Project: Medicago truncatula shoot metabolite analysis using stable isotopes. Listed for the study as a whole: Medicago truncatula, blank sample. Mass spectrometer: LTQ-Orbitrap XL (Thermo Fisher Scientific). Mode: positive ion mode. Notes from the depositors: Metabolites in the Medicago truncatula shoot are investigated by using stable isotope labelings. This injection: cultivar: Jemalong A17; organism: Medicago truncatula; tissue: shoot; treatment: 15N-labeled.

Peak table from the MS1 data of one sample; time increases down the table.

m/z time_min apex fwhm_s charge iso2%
549.125 22.09 7.9e5 10 1 -
445.171 22.09 1.9e5 11 1 -
452.213 22.09 1.3e5 8 - -
329.160 22.13 5.4e5 9 1 -
624.287 22.13 3.4e5 9 1 -
408.187 22.13 2.9e5 11 - -
413.142 22.13 2.1e5 11 1 -
418.172 22.13 1.5e5 13 - -
347.171 22.13 1.4e5 11 1 -
355.139 22.16 3.1e5 11 1 -
492.245 22.20 7.2e5 11 1 -
475.218 22.20 4.9e5 11 1 -
457.208 22.20 4.3e5 13 1 -
621.238 22.20 3.4e5 11 1 -
497.200 22.20 2.8e5 11 1 -
546.209 22.20 2.7e5 9 - -
319.105 22.20 2.5e5 11 - -
471.135 22.20 2.5e5 11 - -
339.093 22.20 2.2e5 11 - -
547.206 22.20 1.4e5 9 - -
549.200 22.20 1.3e5 11 - -
519.317 22.20 1.2e5 15 1 -
271.102 22.27 8.2e5 10 2 -
548.308 22.27 2.8e5 10 1 -
490.229 22.27 2.7e5 11 - -
503.193 22.27 2.0e5 10 1 -
371.207 22.31 2.9e5 10 1 -
471.177 22.31 2.1e5 8 - -
147.138 22.31 1.7e5 18 - -
469.183 22.31 1.6e5 8 - -
245.115 22.31 1.5e5 10 - -
857.418 22.31 1.4e5 8 1 -
477.189 22.34 4.3e5 10 1 -
315.136 22.34 3.7e5 10 1 -
499.171 22.34 1.5e5 10 - -
576.324 22.37 2.5e5 8 1 -
369.145 22.37 1.4e5 8 - -
522.247 22.37 1.2e5 10 - -
450.198 22.41 2.0e5 10 - -
373.150 22.41 1.8e5 12 1 -
546.240 22.41 1.5e5 10 - -
415.161 22.41 1.2e5 10 - -
217.073 22.44 6.6e5 12 2 -
473.203 22.44 5.5e5 27 1 -
579.136 22.44 2.5e5 8 1 -
806.403 22.44 1.8e5 10 1 -
433.139 22.44 1.8e5 12 1 -
789.377 22.44 1.5e5 10 1 -
634.308 22.47 4.4e5 8 1 -
231.050 22.47 4.4e5 25 - -
440.250 22.47 3.3e5 10 1 -
714.334 22.47 3.1e5 10 1 -
778.372 22.47 3.1e5 8 - -
617.281 22.47 1.9e5 8 - -
761.345 22.47 1.6e5 8 - -
783.327 22.47 1.3e5 8 - -
400.150 22.47 1.2e5 8 - -
145.050 22.47 1.2e5 10 - -
359.171 22.47 1.2e5 12 - -
321.145 22.50 7.9e5 10 1 16
322.142 22.50 6.8e5 10 1 24
379.101 22.50 3.9e5 8 1 -
119.107 22.50 3.8e5 12 1 -
223.571 22.50 3.7e5 10 2 -
603.229 22.50 3.6e5 8 1 -
697.308 22.50 2.1e5 8 1 -
522.292 22.50 1.9e5 8 1 -
127.039 22.50 1.7e5 14 - -
679.370 22.50 1.6e5 10 1 -
198.036 22.50 1.6e5 8 - -
461.109 22.50 1.5e5 10 - -
447.129 22.50 1.3e5 8 - -
455.192 22.50 1.3e5 12 1 -
517.317 22.50 1.2e5 10 - -
858.450 22.50 1.2e5 10 1 -
212.063 22.50 1.2e5 10 - -
371.207 22.54 1.7e5 10 - -
872.429 22.54 1.6e5 8 - -
407.124 22.54 1.3e5 10 - -
535.201 22.57 2.3e5 8 - -
552.208 22.57 2.0e5 11 - -
305.150 22.57 1.8e5 8 - -
276.086 22.57 1.6e5 8 - -
349.150 22.57 1.3e5 12 - -
609.146 22.61 3.0e5 11 1 -
517.171 22.61 3.0e5 11 - -
697.273 22.68 7.2e5 9 1 28
492.245 22.68 4.0e5 11 1 -
701.260 22.68 3.4e5 9 1 -
698.268 22.68 3.0e5 9 1 66
203.057 22.68 2.4e5 11 - -
475.218 22.68 2.1e5 11 1 -
497.200 22.68 1.9e5 11 1 -
544.230 22.68 1.4e5 9 1 54
354.176 22.71 5.0e5 9 1 -
709.199 22.71 3.0e5 9 1 -
359.132 22.71 2.6e5 9 1 -
550.323 22.71 2.4e5 9 - -
371.132 22.71 2.3e5 11 - -
373.223 22.71 1.7e5 9 - -
214.565 22.71 1.6e5 11 - -
208.565 22.71 1.5e5 9 - -
527.247 22.75 8.2e5 11 1 -
366.176 22.75 5.0e5 11 1 -
272.110 22.75 4.5e5 9 2 -
415.158 22.78 7.5e5 9 1 -
236.578 22.78 3.5e5 9 2 -
438.234 22.78 3.4e5 9 1 -
127.112 22.78 1.9e5 13 - -
109.101 22.78 1.3e5 11 - -
635.310 22.78 1.2e5 9 - -
181.123 22.82 2.1e5 10 - -
521.333 22.82 1.8e5 9 - -
989.497 22.86 2.5e5 10 1 18
783.178 22.86 1.7e5 8 1 -
306.192 22.86 1.6e5 16 1 -
349.132 22.86 1.2e5 10 - -
473.203 22.92 4.4e5 10 1 -
530.131 22.92 2.7e5 7 - -
445.171 22.92 2.0e5 8 1 -
329.096 22.92 1.3e5 7 - -
505.183 22.92 1.2e5 9 - -
183.186 22.95 7.6e5 8 1 -
455.192 22.95 2.7e5 10 1 -
384.195 22.95 2.6e5 12 - -
384.199 22.95 2.0e5 8 - -
558.210 22.95 1.9e5 10 1 63
384.173 22.95 1.9e5 7 - -
384.204 22.95 1.3e5 8 - -
619.237 22.95 1.3e5 7 - -
561.200 22.95 1.3e5 8 - -
618.241 22.95 1.2e5 7 - -
752.288 22.97 7.7e5 7 2 -
615.215 22.97 5.9e5 7 1 -
313.129 22.97 5.4e5 10 1 -
771.261 22.97 4.9e5 10 1 9
405.117 22.97 4.8e5 10 1 8
213.040 22.97 4.4e5 10 1 -
105.018 22.97 4.0e5 8 - -
227.128 22.97 3.2e5 10 1 -
777.279 22.97 2.9e5 8 1 8
421.080 22.97 2.7e5 10 - -
223.571 22.97 2.6e5 10 2 -
379.151 22.97 2.5e5 8 - -
212.063 22.97 2.3e5 10 - -
443.190 22.97 2.0e5 8 1 -
426.198 22.97 1.7e5 10 1 -
411.125 22.97 1.7e5 10 - -
414.271 22.97 1.5e5 10 - -
153.055 22.97 1.5e5 10 - -
1121.451 22.97 1.5e5 7 - -
936.368 22.97 1.4e5 5 - -
781.312 23.00 5.2e5 8 1 10
405.108 23.00 4.0e5 12 1 9
765.296 23.00 1.5e5 7 - -
381.145 23.00 1.5e5 8 - -
485.224 23.00 1.2e5 10 - -
759.330 23.03 5.4e5 8 1 -
395.192 23.03 5.2e5 8 1 -
582.219 23.03 1.3e5 7 2 -
399.142 23.06 4.1e5 10 2 -
609.219 23.06 2.9e5 8 1 -
626.246 23.06 2.5e5 8 - -
797.276 23.06 1.4e5 8 - -
542.215 23.08 6.3e5 8 - -
545.206 23.08 4.6e5 8 1 -
236.579 23.08 3.7e5 11 - -
544.208 23.08 3.6e5 8 - -
543.211 23.08 2.9e5 9 - -
605.318 23.08 2.0e5 13 1 -
807.328 23.11 7.2e5 6 1 9
412.150 23.11 6.9e5 6 2 -
357.155 23.11 5.8e5 9 1 -
431.123 23.11 4.9e5 8 - -
127.112 23.11 3.9e5 11 1 -
109.101 23.11 2.9e5 11 1 -
431.132 23.11 2.9e5 9 1 -
823.292 23.11 2.9e5 6 1 -
829.310 23.11 2.8e5 6 1 -
505.135 23.11 2.2e5 8 1 -
447.096 23.11 2.2e5 8 1 -
225.071 23.11 1.9e5 8 - -
146.126 23.11 1.7e5 13 - -
437.141 23.11 1.7e5 9 - -
469.206 23.11 1.2e5 8 - -
608.235 23.11 1.2e5 8 2 -
752.354 23.13 3.9e5 6 1 -
699.289 23.13 2.0e5 8 1 22
469.265 23.16 6.6e5 8 1 -
477.190 23.16 5.0e5 8 1 -
413.202 23.16 3.0e5 8 1 -
251.149 23.16 1.3e5 8 - -
813.189 23.19 4.0e5 9 1 11
249.110 23.19 3.8e5 9 1 -
329.160 23.19 3.4e5 8 1 -
347.171 23.19 2.5e5 8 - -
486.292 23.19 2.1e5 8 - -
167.107 23.19 1.8e5 8 - -
364.197 23.19 1.6e5 7 - -
248.113 23.19 1.4e5 9 - -
